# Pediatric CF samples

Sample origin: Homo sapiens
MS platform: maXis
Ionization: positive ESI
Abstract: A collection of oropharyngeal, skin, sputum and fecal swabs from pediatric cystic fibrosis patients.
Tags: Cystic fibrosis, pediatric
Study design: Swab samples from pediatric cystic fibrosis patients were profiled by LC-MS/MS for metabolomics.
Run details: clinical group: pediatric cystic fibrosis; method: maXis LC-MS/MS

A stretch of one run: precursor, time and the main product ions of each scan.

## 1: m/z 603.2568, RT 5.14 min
137.0604   5% / 163.0719   6% / 243.1012   6% / 259.0956   24%
261.1097   32% / 262.1128   7% / 365.1356   100% / 366.1364   29%
367.1371   9% / 388.2599   5%

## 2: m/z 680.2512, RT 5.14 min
323.1559   5% / 337.1064   37% / 338.1039   5% / 348.1875   4%
365.1355   100% / 366.1398   28% / 367.1393   4% / 427.7203   5%
445.2327   7% / 532.4885   4%

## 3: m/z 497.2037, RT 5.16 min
175.1114   8% / 235.1311   7% / 259.0941   76% / 260.1006   23%
261.1105   100% / 262.1126   10% / 263.1169   8% / 313.1058   7%
388.8934   7% / 437.1807   12%

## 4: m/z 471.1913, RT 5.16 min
227.0721   6% / 233.0792   41% / 245.0643   14% / 246.0665   7%
259.0914   34% / 261.1095   100% / 263.0757   11% / 263.1625   13%
301.0936   12% / 471.1901   9%

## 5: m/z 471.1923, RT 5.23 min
215.0248   16% / 227.0607   17% / 233.0847   18% / 245.0691   24%
259.0926   22% / 261.1104   100% / 262.1119   25% / 263.0810   14%
283.0835   22% / 301.0969   42%

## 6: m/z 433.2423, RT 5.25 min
107.0865   97% / 125.0932   60% / 171.0990   47% / 189.1127   100%
233.0768   61% / 245.1365   69% / 415.2309   47% / 417.2268   51%
431.2323   56% / 431.2657   51%

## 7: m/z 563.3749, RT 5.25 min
222.9425   3% / 230.9584   2% / 249.1148   3% / 261.1140   3%
325.1562   3% / 337.1040   14% / 351.2148   4% / 406.9715   3%
526.8138   3% / 563.3750   100%

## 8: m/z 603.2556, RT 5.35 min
249.1889   6% / 261.1103   36% / 262.1123   8% / 266.0970   9%
291.1577   7% / 337.1092   15% / 365.1333   100% / 366.1363   22%
367.1158   7% / 555.1594   6%

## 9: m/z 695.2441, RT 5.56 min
265.0986   3% / 337.1059   13% / 338.1040   6% / 353.0983   94%
354.1035   24% / 365.1344   100% / 366.1391   18% / 367.1366   6%
381.1335   5% / 560.9708   4%

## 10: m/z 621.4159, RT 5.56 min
227.1274   3% / 235.1310   4% / 293.1667   3% / 337.1057   4%
353.0995   20% / 356.0764   3% / 365.1400   4% / 527.0438   3%
568.3797   3% / 621.4146   100%

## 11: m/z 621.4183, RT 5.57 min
202.1074   3% / 277.1730   3% / 293.1669   2% / 305.1728   4%
337.1086   3% / 353.0990   11% / 365.1432   4% / 366.1354   3%
537.8353   2% / 621.4156   100%

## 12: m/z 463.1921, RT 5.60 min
188.1114   7% / 233.0738   6% / 281.9751   6% / 288.1729   6%
337.2022   8% / 344.2076   6% / 347.1075   10% / 374.1990   6%
461.3234   6% / 463.1933   100%

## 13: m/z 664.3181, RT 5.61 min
184.1190   4% / 227.1416   11% / 331.1534   5% / 335.2151   7%
337.1048   62% / 338.1040   9% / 349.2004   7% / 351.2062   5%
353.0985   100% / 365.1361   10%

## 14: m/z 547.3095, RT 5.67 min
215.0247   5% / 233.0803   20% / 260.0733   5% / 261.1071   5%
302.1436   5% / 337.1026   100% / 338.1091   23% / 368.1810   4%
444.3814   5% / 545.2933   6%

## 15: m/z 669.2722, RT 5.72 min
149.0604   17% / 269.1300   24% / 337.1001   80% / 338.1057   26%
353.0970   51% / 369.1621   20% / 549.2236   28% / 609.2542   78%
667.2968   19% / 669.2641   100%

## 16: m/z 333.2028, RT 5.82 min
77.0346   5% / 81.0781   5% / 105.0335   100% / 106.0361   19%
117.0772   5% / 131.0467   5% / 149.0598   94% / 149.1002   7%
150.0626   19% / 279.0384   5%

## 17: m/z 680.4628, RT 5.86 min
105.0704   5% / 184.0728   5% / 337.1038   66% / 338.1042   16%
365.1361   100% / 366.1398   35% / 367.1206   5% / 385.1763   6%
463.2277   5% / 680.4638   48%

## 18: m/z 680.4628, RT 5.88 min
117.0904   4% / 335.0886   5% / 337.1055   50% / 338.1036   11%
365.1351   100% / 366.1366   20% / 367.1398   4% / 680.4605   48%

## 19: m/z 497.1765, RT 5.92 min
120.0817   3% / 233.0806   20% / 261.1096   17% / 305.0966   4%
324.1268   3% / 375.1419   5% / 381.0867   5% / 382.0994   3%
481.2786   3% / 497.1765   100%

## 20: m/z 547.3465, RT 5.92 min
102.0673   4% / 125.0947   5% / 143.1092   5% / 189.1104   12%
233.0764   5% / 335.1761   4% / 337.1034   100% / 338.1085   19%
387.2398   6% / 545.3492   4%

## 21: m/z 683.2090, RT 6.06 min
149.0596   5% / 217.0464   37% / 218.0504   5% / 335.2131   7%
337.1027   100% / 338.1083   22% / 339.1055   6% / 365.1353   10%
366.1385   11% / 369.0919   12%

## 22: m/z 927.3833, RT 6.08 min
149.0981   7% / 173.0933   6% / 189.0546   8% / 429.2566   7%
867.3492   17% / 868.3602   8% / 869.3762   5% / 923.0144   65%
924.0124   17% / 927.3884   100%

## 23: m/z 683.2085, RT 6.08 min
217.0468   33% / 218.0523   4% / 335.2159   6% / 337.1039   100%
337.2309   4% / 338.1078   26% / 365.1356   27% / 366.1376   19%
369.0934   22% / 437.1868   9%

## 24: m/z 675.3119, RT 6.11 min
337.1039   4% / 365.1343   11% / 437.1924   100% / 438.1969   21%

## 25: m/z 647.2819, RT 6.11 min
337.1036   29% / 437.1924   100% / 438.1967   21%

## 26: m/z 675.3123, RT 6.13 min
164.0818   4% / 245.1418   3% / 261.1069   5% / 331.1942   3%
337.1025   14% / 365.0974   5% / 365.1352   18% / 437.1908   100%
438.1953   23%

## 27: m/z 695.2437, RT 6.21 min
337.1040   19% / 338.1039   6% / 381.1302   100% / 382.1339   18%
383.1361   4%

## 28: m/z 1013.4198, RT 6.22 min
337.1027   16% / 381.1262   6% / 455.3138   5% / 543.3136   7%
595.3018   6% / 799.4100   6% / 858.8774   6% / 953.3933   9%
954.4041   12% / 1013.4261   100%

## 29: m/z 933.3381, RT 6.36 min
619.2236   100% / 620.2267   33% / 621.2255   11% / 637.2319   17%
638.2388   6% / 669.3242   3%

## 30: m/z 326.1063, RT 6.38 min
105.0332   78% / 106.0371   6% / 149.0592   100% / 150.0630   13%
199.0447   14% / 225.0586   11% / 303.0678   7%

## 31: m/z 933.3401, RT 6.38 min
619.2225   100% / 620.2271   30% / 621.2250   8% / 637.2327   14%
638.2345   7% / 669.3316   5%

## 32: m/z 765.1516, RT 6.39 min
337.1031   3% / 371.0831   4% / 451.0354   38% / 452.0401   7%
469.0461   100% / 470.0502   20% / 471.0438   5%

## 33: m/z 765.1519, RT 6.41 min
337.1055   6% / 389.0893   4% / 451.0354   43% / 452.0387   7%
469.0461   100% / 470.0494   22% / 471.0487   6%

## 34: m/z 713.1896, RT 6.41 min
337.1028   4% / 371.0789   5% / 389.0857   6% / 399.0737   100%
400.0779   18% / 401.0827   5% / 402.0487   7% / 411.0554   9%
417.0858   64% / 418.0877   9%

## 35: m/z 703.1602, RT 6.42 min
149.0582   3% / 389.0453   38% / 390.0515   5% / 391.0439   14%
407.0551   100% / 408.0590   23% / 409.0543   26% / 410.0573   4%
425.0630   3%

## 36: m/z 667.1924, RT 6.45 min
337.1035   100% / 338.1058   22% / 351.0800   5% / 351.1192   7%
353.0774   61% / 354.0797   13% / 355.0782   5% / 365.1337   11%
373.2256   11% / 665.4409   7%

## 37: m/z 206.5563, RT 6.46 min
105.0337   100% / 116.9978   10% / 147.9813   17% / 160.9910   29%
179.0022   17% / 183.0273   8% / 184.0039   21% / 197.0121   51%
199.0404   11% / 202.0143   35%

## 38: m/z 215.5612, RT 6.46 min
77.0364   10% / 105.0335   100% / 105.0700   4% / 106.0360   6%
160.9896   58% / 179.0004   66% / 184.0041   14% / 197.0117   83%
202.0121   26% / 202.0694   5%

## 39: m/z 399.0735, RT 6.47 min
105.0344   57% / 149.0588   53% / 151.0717   10% / 160.9918   26%
178.9997   33% / 190.1274   10% / 197.0105   31% / 215.0227   100%
267.0532   18% / 285.0667   15%

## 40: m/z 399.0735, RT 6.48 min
96.0435   13% / 105.0351   57% / 149.0599   100% / 160.9915   63%
178.9993   22% / 197.0114   65% / 215.0217   81% / 216.0253   13%
397.3461   15% / 399.0698   24%

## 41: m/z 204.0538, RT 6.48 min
81.0351   10% / 105.0342   100% / 122.0022   10% / 147.9831   12%
160.9887   45% / 179.0010   50% / 184.0019   22% / 197.0104   42%
198.0161   13% / 202.0106   35%

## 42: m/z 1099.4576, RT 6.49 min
111.0438   6% / 337.1036   57% / 338.1025   6% / 473.0189   21%
490.9467   7% / 491.0278   58% / 492.0276   16% / 657.3406   6%
789.2483   7% / 1099.4543   100%

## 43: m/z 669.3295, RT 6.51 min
337.1026   13% / 353.0786   38% / 354.0806   7% / 355.2143   23%
357.1851   7% / 373.2243   100% / 374.2291   19% / 391.2368   38%
392.2401   7% / 669.3306   22%

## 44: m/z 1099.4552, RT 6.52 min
173.0977   6% / 337.1010   24% / 457.2801   6% / 473.0131   8%
475.1650   7% / 491.0270   22% / 543.8655   6% / 781.2236   8%
789.2585   7% / 1099.4619   100%

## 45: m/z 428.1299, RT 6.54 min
105.0332   45% / 149.0602   28% / 215.0214   9% / 245.0341   23%
263.0431   19% / 267.0562   25% / 271.0713   100% / 272.0660   11%
289.0619   9% / 307.0676   10%

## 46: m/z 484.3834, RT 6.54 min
105.0341   49% / 149.0596   100% / 225.0578   11% / 326.1081   12%
330.0893   10% / 337.1024   18% / 355.1018   23% / 459.1269   45%
460.1298   17% / 461.1306   9%

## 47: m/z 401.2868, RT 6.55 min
105.0321   11% / 149.0589   6% / 161.0031   3% / 178.9972   3%
197.0101   4% / 199.0407   4% / 215.0201   10% / 219.0210   3%
319.0692   3% / 401.2858   100%

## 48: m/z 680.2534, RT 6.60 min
233.0774   5% / 337.1036   38% / 338.1058   10% / 353.0921   3%
365.1342   100% / 366.1370   23%

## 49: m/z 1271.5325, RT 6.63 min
267.1518   7% / 283.1581   7% / 337.1034   33% / 338.1060   18%
352.2213   7% / 353.1535   8% / 590.3064   8% / 768.8943   7%
1268.5626   9% / 1271.5282   100%

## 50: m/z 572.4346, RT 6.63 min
205.0169   5% / 261.1090   41% / 262.1085   5% / 337.1031   100%
337.1588   5% / 338.1075   17% / 339.1083   11% / 339.2542   6%
365.1284   5% / 415.2237   4%

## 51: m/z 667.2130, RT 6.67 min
149.0560   4% / 233.0770   3% / 337.1041   100% / 338.1070   29%
339.1117   6% / 351.1193   89% / 352.1194   17% / 353.0970   6%
353.1249   8% / 665.4513   5%

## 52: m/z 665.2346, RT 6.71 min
337.1029   73% / 338.1070   13% / 351.1192   100% / 352.1225   19%
353.1220   4%

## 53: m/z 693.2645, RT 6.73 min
133.0874   6% / 287.1461   3% / 351.1190   60% / 352.1251   7%
353.1280   3% / 365.1343   100% / 366.1354   28% / 367.1361   6%
660.7727   4% / 691.3871   3%

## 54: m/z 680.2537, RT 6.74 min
337.1031   22% / 338.1088   5% / 351.1190   100% / 352.1234   21%
353.1241   4% / 365.1349   53% / 366.1371   11%

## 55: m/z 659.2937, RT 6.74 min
149.0601   20% / 163.0735   4% / 289.1189   11% / 337.1037   15%
345.1784   100% / 346.1841   14% / 351.1170   8%

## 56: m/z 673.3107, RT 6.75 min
89.0582   5% / 133.0855   6% / 149.0584   4% / 163.0757   6%
177.1091   6% / 289.1197   6% / 345.1791   100% / 346.1843   16%
347.1857   5% / 351.1188   22%

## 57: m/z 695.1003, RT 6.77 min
89.0564   22% / 133.0862   77% / 175.0957   24% / 177.1122   35%
221.1376   27% / 327.2105   25% / 337.1015   29% / 351.1201   100%
365.1339   90% / 366.1371   39%

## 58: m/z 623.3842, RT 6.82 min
133.0860   26% / 175.0958   6% / 177.1107   16% / 221.1376   6%
247.2040   14% / 291.2297   10% / 337.1028   100% / 338.1068   19%
407.2012   6% / 451.2275   10%

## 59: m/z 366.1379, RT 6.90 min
105.0325   71% / 163.0746   10% / 164.0777   10% / 215.0257   10%
223.0349   9% / 233.0299   16% / 253.1094   10% / 321.1339   9%
364.2978   13% / 366.1361   100%

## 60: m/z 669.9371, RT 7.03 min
133.0852   100% / 165.0901   17% / 175.0964   26% / 177.1124   44%
221.1389   26% / 247.2050   39% / 291.2289   77% / 636.3693   37%
636.8715   17% / 647.3606   15%
